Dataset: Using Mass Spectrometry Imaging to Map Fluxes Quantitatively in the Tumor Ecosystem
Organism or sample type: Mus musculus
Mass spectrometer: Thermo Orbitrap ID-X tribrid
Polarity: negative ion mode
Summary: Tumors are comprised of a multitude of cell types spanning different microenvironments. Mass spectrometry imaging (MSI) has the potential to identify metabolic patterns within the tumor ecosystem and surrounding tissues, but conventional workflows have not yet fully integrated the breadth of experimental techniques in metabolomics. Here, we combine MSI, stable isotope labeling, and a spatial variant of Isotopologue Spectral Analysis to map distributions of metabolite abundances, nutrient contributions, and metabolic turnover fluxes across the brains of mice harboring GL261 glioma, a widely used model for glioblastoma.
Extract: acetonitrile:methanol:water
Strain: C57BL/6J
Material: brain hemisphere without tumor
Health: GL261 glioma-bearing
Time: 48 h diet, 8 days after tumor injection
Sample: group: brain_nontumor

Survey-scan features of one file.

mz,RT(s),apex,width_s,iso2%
94.981,36,4.2e5,21,-
834.528,41,1.2e7,5,13
416.761,41,2.7e6,7,-
885.549,41,2.6e6,5,13
788.544,41,7.4e5,5,-
857.518,41,5.6e5,5,12
786.529,41,4.4e5,7,-
92.726,41,4.4e5,5,-
810.528,41,4.1e5,5,-
303.224,41,3.9e5,8,-
838.560,41,3.8e5,7,-
760.513,41,3.3e5,5,-
747.517,41,3.2e5,7,15
473.283,41,3.1e5,7,-
832.513,41,2.6e5,7,-
749.493,41,2.3e5,7,-
761.492,41,2.2e5,7,-
888.622,41,2.0e5,5,-
737.493,41,1.9e5,7,-
748.485,41,1.9e5,7,-
882.527,41,1.8e5,9,-
747.479,41,1.6e5,7,-
393.768,41,1.5e5,7,-
736.486,41,1.5e5,7,-
173.496,41,1.4e5,12,-
806.497,41,1.3e5,5,-
459.294,41,1.2e5,7,-
418.776,41,1.2e5,7,-
760.487,41,1.1e5,5,-
769.502,41,9.7e4,5,-
392.761,41,9.3e4,9,-
734.471,41,9.3e4,7,-
393.262,41,8.7e4,7,-
404.761,41,8.0e4,7,-
721.501,41,7.9e4,7,-
673.480,41,7.5e4,10,-
92.727,41,6.9e4,5,-
865.502,41,6.8e4,10,-
112.985,41,5.9e4,11,-
337.205,41,3.9e4,9,-
